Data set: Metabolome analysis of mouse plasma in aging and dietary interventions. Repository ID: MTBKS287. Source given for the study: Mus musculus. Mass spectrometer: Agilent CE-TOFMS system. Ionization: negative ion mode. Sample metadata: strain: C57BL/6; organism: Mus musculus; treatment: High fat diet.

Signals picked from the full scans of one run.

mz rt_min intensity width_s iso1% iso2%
682.027 7.24 1.7e3 13 - -
61.610 7.24 1.6e3 7 - -
58.897 7.25 4.0e3 6 - -
155.005 7.25 1.8e3 33 - -
59.631 7.26 1.5e4 13 - -
119.989 7.26 6.2e3 4 - -
58.741 7.26 3.9e3 4 - -
59.761 7.27 1.1e4 4 - -
60.352 7.27 5.0e3 5 - -
60.492 7.27 3.8e3 4 - -
92.448 7.27 2.3e3 9 - -
137.044 7.29 1.9e3 9 - -
120.237 7.30 5.8e3 5 - -
58.972 7.30 4.3e3 8 - -
86.003 7.31 1.5e3 34 - -
61.136 7.32 2.6e3 8 - -
120.882 7.32 2.5e3 10 - -
123.990 7.32 2.1e3 12 - -
118.553 7.32 1.9e3 5 - -
121.677 7.33 1.5e3 5 - -
60.185 7.35 6.6e3 18 - -
120.352 7.35 4.8e3 4 - -
92.214 7.35 4.5e3 7 - -
61.263 7.35 2.2e3 9 - -
137.048 7.35 1.9e3 20 - -
121.574 7.35 1.6e3 9 - -
120.384 7.36 4.5e3 4 - -
121.600 7.38 1.6e3 4 - -
60.167 7.39 6.7e3 8 - -
120.576 7.39 3.5e3 9 - -
121.318 7.39 2.1e3 4 - -
61.387 7.39 1.9e3 6 - -
120.613 7.40 3.3e3 5 - -
62.030 7.40 2.2e3 5 - -
121.439 7.40 1.8e3 7 - -
152.060 7.40 1.7e3 18 - -
61.665 7.40 1.5e3 4 - -
123.988 7.40 1.5e3 7 - -
92.337 7.42 2.9e3 5 - -
59.645 7.44 1.5e4 7 - -
164.055 7.44 1.7e3 440 - -
118.895 7.44 1.6e3 7 - -
60.501 7.45 3.8e3 5 - -
60.089 7.46 1.0e4 7 - -
121.177 7.49 2.3e3 7 - -
119.568 7.50 1.5e4 5 - -
61.136 7.52 2.4e3 7 - -
124.036 7.52 2.2e3 21 - -
92.191 7.54 4.9e3 20 - -
92.214 7.54 4.3e3 4 - -
117.960 7.54 1.4e3 5 - -
119.779 7.55 9.3e3 6 - -
144.997 7.55 2.3e3 38 - -
59.984 7.56 1.5e4 10 - -
60.167 7.56 6.7e3 5 - -
61.227 7.56 2.2e3 4 - -
121.356 7.56 2.0e3 7 - -
194.988 7.58 2.4e3 5 - -
120.594 7.59 3.4e3 9 - -
118.085 7.59 1.7e3 3 - -
61.482 7.60 1.7e3 5 - -
58.901 7.61 4.0e3 10 - -
118.452 7.61 1.8e3 5 - -
194.984 7.62 2.5e3 25 - -
91.037 7.62 2.1e3 13 - -
118.123 7.63 1.9e3 4 - -
72.994 7.64 1.5e3 18 - -
120.217 7.65 6.1e3 6 - -
58.794 7.65 4.2e3 7 - -
92.521 7.65 1.9e3 7 - -
96.975 7.66 1.5e4 39 - -
118.048 7.68 1.8e3 7 - -
129.000 7.68 1.7e3 16 - -
137.044 7.68 1.4e3 10 - -
58.821 7.69 4.3e3 7 - -
60.651 7.69 3.3e3 4 - -
118.863 7.69 1.6e3 4 - -
59.743 7.70 1.2e4 6 - -
60.185 7.70 6.5e3 7 - -
61.091 7.70 2.9e3 7 - -
121.208 7.70 2.2e3 7 - -
118.187 7.74 1.9e3 6 - -
86.004 7.74 1.4e3 13 - -
92.133 7.75 1.1e4 13 - -
60.542 7.75 3.7e3 6 - -
124.036 7.75 2.3e3 19 - -
61.218 7.75 2.1e3 8 - -
118.067 7.75 1.8e3 5 - -
118.934 7.75 1.8e3 11 - -
59.734 7.76 1.1e4 5 - -
91.039 7.76 3.9e3 6 - -
77.023 7.76 2.1e3 11 - -
120.333 7.78 4.7e3 5 - -
120.601 7.78 3.2e3 7 - -
58.919 7.79 3.9e3 10 - -
73.031 7.79 1.5e3 19 - -
106.022 7.80 1.9e3 38 - -
152.060 7.80 1.5e3 18 - -
61.419 7.81 1.8e3 5 - -
60.167 7.82 6.6e3 8 - -
60.294 7.82 5.5e3 6 - -
59.842 7.84 9.2e3 14 - -
60.121 7.85 8.4e3 7 - -
120.358 7.85 4.4e3 7 - -
60.841 7.85 2.7e3 6 - -
121.446 7.85 1.8e3 9 - -
61.510 7.85 1.6e3 7 - -
119.873 7.86 7.5e3 5 - -
60.610 7.86 3.5e3 10 - -
58.750 7.88 4.2e3 5 - -
60.533 7.88 4.0e3 6 - -
92.336 7.88 3.0e3 7 - -
118.439 7.88 1.9e3 10 - -
655.995 7.88 1.5e3 8 - -
129.000 7.89 1.7e3 5 - -
58.972 7.90 4.3e3 11 - -
120.768 7.90 2.6e3 5 - -
137.048 7.91 1.4e3 9 - -
124.041 7.93 1.7e3 7 - -
121.754 7.93 1.4e3 8 - -
61.204 7.94 2.2e3 5 - -
91.035 7.94 1.5e3 9 - -
119.644 7.95 1.2e4 5 - -
60.601 7.98 3.4e3 5 - -
128.996 7.98 1.6e3 7 - -
118.073 7.98 1.6e3 5 - -
92.628 7.98 1.5e3 7 - -
118.928 7.99 1.7e3 5 - -
118.972 7.99 1.7e3 4 - -
92.370 8.00 3.0e3 3 - -
120.933 8.01 2.5e3 7 - -
59.950 8.02 7.6e3 6 - -
120.294 8.02 5.2e3 10 - -
118.300 8.02 1.8e3 9 - -
120.991 8.04 2.7e3 4 - -
119.714 8.05 1.1e4 5 - -
118.604 8.05 1.7e3 6 - -
124.036 8.07 2.3e3 31 - -
61.327 8.08 2.0e3 4 - -
59.883 8.09 8.4e3 5 - -
61.756 8.09 1.5e3 4 - -
60.185 8.10 6.7e3 19 - -
118.338 8.10 1.9e3 8 - -
120.435 8.11 4.1e3 7 - -
60.914 8.11 2.5e3 3 - -
61.400 8.11 1.8e3 5 - -
118.794 8.11 1.6e3 5 - -
117.979 8.11 1.6e3 11 - -
92.163 8.12 5.4e3 9 - -
92.336 8.12 3.4e3 4 - -
60.732 8.12 3.2e3 5 - -
120.876 8.12 2.4e3 4 - -
129.000 8.13 2.0e3 12 - -
118.477 8.13 1.7e3 6 - -
106.022 8.14 1.7e3 15 - -
61.592 8.14 1.6e3 6 - -
92.143 8.17 1.1e4 7 - -
120.959 8.17 2.5e3 7 - -
106.018 8.17 1.9e3 5 - -
61.460 8.17 1.7e3 6 - -
60.669 8.18 3.3e3 5 - -
119.982 8.19 5.9e3 7 - -
92.314 8.19 3.2e3 9 - -
120.908 8.19 2.4e3 6 - -
61.282 8.19 2.0e3 5 - -
118.439 8.19 2.0e3 6 - -
129.000 8.21 2.0e3 9 - -
120.825 8.22 2.5e3 6 - -
61.441 8.22 1.8e3 7 - -
118.972 8.22 1.7e3 7 - -
60.139 8.23 8.5e3 6 - -
61.091 8.23 3.0e3 16 - -
60.149 8.24 7.1e3 12 - -
58.683 8.24 3.9e3 3 - -
60.203 8.25 6.0e3 8 - -
60.234 8.25 5.9e3 5 - -
60.442 8.25 4.1e3 4 - -
655.990 8.25 1.5e3 24 - -
60.628 8.27 3.5e3 5 - -
118.351 8.27 1.9e3 5 - -
118.579 8.27 1.7e3 4 - -
137.044 8.27 1.5e3 16 - -
92.214 8.28 4.0e3 9 - -
59.689 8.30 1.2e4 9 - -
59.851 8.30 8.6e3 4 - -
120.244 8.30 5.3e3 4 - -
60.347 8.30 4.8e3 6 - -
91.039 8.31 2.0e3 5 - -
137.048 8.31 1.5e3 23 - -
60.167 8.32 6.6e3 14 - -
62.025 8.32 2.1e3 6 - -
77.023 8.32 1.8e3 10 - -
118.098 8.32 1.8e3 6 - -
118.680 8.32 1.7e3 12 - -
118.389 8.34 1.8e3 6 - -
60.637 8.37 3.3e3 5 - -
118.503 8.37 1.7e3 6 - -
60.131 8.38 8.0e3 7 - -
118.731 8.38 1.6e3 6 - -
121.613 8.38 1.5e3 6 - -
59.609 8.40 1.5e4 4 - -
124.041 8.41 1.8e3 7 - -
60.393 8.42 4.5e3 4 - -
92.315 8.42 3.4e3 5 - -
118.351 8.43 1.7e3 7 - -
106.022 8.43 1.6e3 11 - -
61.583 8.43 1.5e3 5 - -
61.090 8.44 2.8e3 13 - -
60.900 8.44 2.4e3 6 - -
128.995 8.44 1.9e3 9 - -
73.029 8.44 1.6e3 24 - -
92.370 8.46 2.8e3 8 - -
91.038 8.47 2.3e3 6 - -
121.343 8.47 1.8e3 5 - -
61.492 8.47 1.7e3 5 - -
77.023 8.47 1.6e3 13 - -
60.185 8.48 6.3e3 4 - -
61.437 8.48 1.8e3 4 - -
121.465 8.48 1.7e3 5 - -
58.723 8.49 4.0e3 4 - -
120.908 8.49 2.5e3 8 - -
655.991 8.50 1.7e3 24 - -
62.025 8.51 2.2e3 6 - -
119.713 8.52 1.1e4 8 - -
61.679 8.52 1.5e3 7 - -
86.004 8.54 1.5e3 52 - -
61.200 8.56 2.2e3 5 - -
120.174 8.58 7.1e3 12 - -
92.448 8.58 2.3e3 6 - -
137.044 8.58 1.5e3 7 - -
60.483 8.59 4.0e3 5 - -
58.714 8.59 3.8e3 9 - -
118.010 8.59 1.6e3 6 - -
118.819 8.59 1.5e3 4 - -
129.000 8.60 2.3e3 27 - -
118.110 8.60 1.9e3 4 - -
194.989 8.60 1.6e3 3 - -
118.249 8.62 1.8e3 5 - -
118.978 8.62 1.7e3 5 - -
118.858 8.62 1.5e3 9 - -
60.239 8.63 5.6e3 8 - -
92.191 8.63 4.8e3 81 - -
60.366 8.63 4.6e3 9 - -
92.348 8.63 2.8e3 7 - -
73.028 8.63 1.6e3 6 - -
61.355 8.64 1.8e3 5 - -
92.147 8.66 1.0e4 5 - -
58.861 8.66 4.0e3 5 - -
61.113 8.66 2.5e3 5 - -
120.735 8.67 2.8e3 7 - -
118.224 8.67 1.8e3 7 - -
118.186 8.67 1.7e3 5 - -
60.138 8.68 8.1e3 7 - -
80.977 8.68 2.9e3 77 - -
61.090 8.68 2.8e3 11 - -
118.851 8.68 1.5e3 5 - -
59.743 8.69 1.1e4 11 - -
118.490 8.69 1.7e3 4 - -
62.029 8.71 2.2e3 11 - -
72.994 8.71 1.8e3 155 - -
59.892 8.72 7.8e3 4 - -
92.314 8.73 3.0e3 7 - -
92.594 8.74 1.7e3 11 - -
60.963 8.76 2.3e3 7 - -
92.527 8.76 1.9e3 4 - -
194.989 8.76 1.8e3 5 - -
124.036 8.77 2.1e3 24 - -
61.359 8.78 1.9e3 6 - -
121.369 8.78 1.8e3 3 - -
92.672 8.78 1.4e3 8 - -
60.130 8.79 8.0e3 4 - -
655.991 8.79 1.7e3 24 - -
67.969 8.80 9.3e3 53 - -
60.383 8.81 4.6e3 10 - -
120.716 8.81 2.7e3 5 - -
61.665 8.81 1.5e3 5 - -
121.240 8.82 2.0e3 4 - -
61.428 8.82 1.9e3 5 - -
69.963 8.83 4.5e3 35 - -
74.940 8.84 1.1e4 3 - -
82.972 8.84 1.6e3 17 - -
92.133 8.86 1.1e4 22 - -
60.185 8.87 6.7e3 24 - -
118.401 8.87 1.8e3 4 - -
106.022 8.87 1.8e3 29 - -
121.459 8.87 1.7e3 6 - -
137.048 8.87 1.7e3 15 - -
117.985 8.87 1.6e3 5 - -
60.302 8.88 5.3e3 5 - -
144.991 8.88 2.8e3 4 - -
61.227 8.88 2.2e3 6 - -
121.318 8.88 2.0e3 9 - -
118.642 8.88 1.8e3 8 - -
118.528 8.88 1.7e3 6 - -
152.065 8.88 1.7e3 13 - -
118.591 8.88 1.7e3 6 - -
119.721 8.89 1.0e4 9 - -
60.447 8.89 4.1e3 13 - -
121.176 8.89 2.4e3 8 - -
137.044 8.89 2.0e3 14 - -
155.005 8.89 1.7e3 7 - -
58.848 8.90 4.0e3 6 - -
118.794 8.90 1.6e3 6 - -
118.705 8.90 1.6e3 5 - -
119.937 8.91 7.1e3 7 - -
121.420 8.91 1.8e3 7 - -
92.482 8.92 2.0e3 5 - -
118.503 8.92 1.7e3 8 - -
120.244 8.93 5.4e3 6 - -
61.090 8.93 3.0e3 9 - -
118.870 8.93 1.6e3 5 - -
61.592 8.95 1.6e3 5 - -
61.109 8.96 2.5e3 4 - -
150.049 8.96 2.0e3 10 - -
121.702 8.96 1.5e3 9 - -
92.248 8.97 4.1e3 4 - -
208.946 8.97 1.5e3 4 - -
110.973 8.98 5.0e3 10 - -
124.040 8.98 1.9e3 4 - -
124.952 9.00 3.3e3 4 - -
61.674 9.00 1.6e3 5 - -
60.764 9.01 3.1e3 6 - -
61.866 9.01 1.4e3 5 - -
65.998 9.02 1.5e3 23 - -
92.638 9.02 1.5e3 5 - -
98.957 9.03 6.8e3 6 - -
58.714 9.03 4.2e3 5 - -
79.956 9.03 2.6e3 6 - -
196.921 9.05 7.0e3 5 - -
59.653 9.06 1.4e4 5 - -
60.167 9.06 6.9e3 34 - -
105.958 9.06 4.9e3 3 - -
60.854 9.06 2.7e3 4 - -
61.674 9.07 1.5e3 3 - -
294.982 9.08 2.2e3 50 - -
106.022 9.08 1.9e3 12 - -
58.972 9.09 4.4e3 8 - -
58.897 9.09 4.1e3 5 - -
60.705 9.09 3.1e3 7 - -
121.510 9.09 1.7e3 5 - -
120.831 9.11 2.8e3 6 - -
144.996 9.11 2.7e3 20 - -
155.000 9.11 1.9e3 17 - -
60.555 9.12 3.6e3 6 - -
61.090 9.12 3.0e3 5 - -
144.992 9.12 2.6e3 8 - -
59.851 9.13 8.7e3 5 - -
92.281 9.13 3.3e3 6 - -
60.746 9.13 3.0e3 6 - -
118.528 9.13 1.8e3 7 - -
92.191 9.16 5.0e3 56 - -
58.821 9.16 4.1e3 6 - -
60.592 9.16 3.7e3 7 - -
61.423 9.16 1.9e3 9 - -
118.439 9.16 1.8e3 5 - -
60.959 9.17 2.5e3 4 - -
61.291 9.17 2.0e3 4 - -
61.487 9.17 1.9e3 6 - -
121.202 9.18 2.3e3 7 - -
123.990 9.18 1.8e3 3 - -
120.244 9.19 5.5e3 6 - -
118.477 9.19 1.8e3 5 - -
118.148 9.20 1.8e3 9 - -
118.432 9.21 2.0e3 4 - -
118.604 9.21 1.6e3 5 - -
61.719 9.21 1.5e3 6 - -
59.950 9.22 7.4e3 5 - -
150.048 9.22 1.6e3 5 - -
60.456 9.23 4.5e3 8 - -
120.856 9.23 2.8e3 4 - -
121.305 9.23 2.1e3 5 - -
61.446 9.23 1.7e3 4 - -
60.402 9.25 4.5e3 8 - -
123.994 9.25 2.0e3 11 - -
137.048 9.26 2.1e3 37 - -
121.799 9.26 1.4e3 7 - -
61.537 9.27 1.7e3 7 - -
119.976 9.28 6.3e3 7 - -
118.123 9.28 1.9e3 7 - -
121.471 9.28 1.9e3 8 - -
61.925 9.28 1.5e3 3 - -
61.647 9.28 1.5e3 6 - -
58.607 9.29 3.5e3 8 - -
120.755 9.30 2.9e3 7 - -
124.036 9.30 2.0e3 12 - -
106.018 9.30 1.8e3 5 - -
155.005 9.30 1.7e3 31 - -
59.980 9.32 1.5e4 5 - -
118.693 9.32 1.6e3 5 - -
61.683 9.32 1.5e3 5 - -
118.421 9.33 1.9e3 5 - -
60.185 9.35 6.7e3 13 - -
118.579 9.36 1.8e3 9 - -
94.991 9.38 2.8e3 65 - -
60.964 9.38 2.4e3 9 - -
62.025 9.38 2.3e3 5 - -
121.574 9.38 1.6e3 5 - -
92.315 9.39 3.5e3 4 - -
682.021 9.39 1.5e3 18 - -
118.610 9.40 1.8e3 6 - -
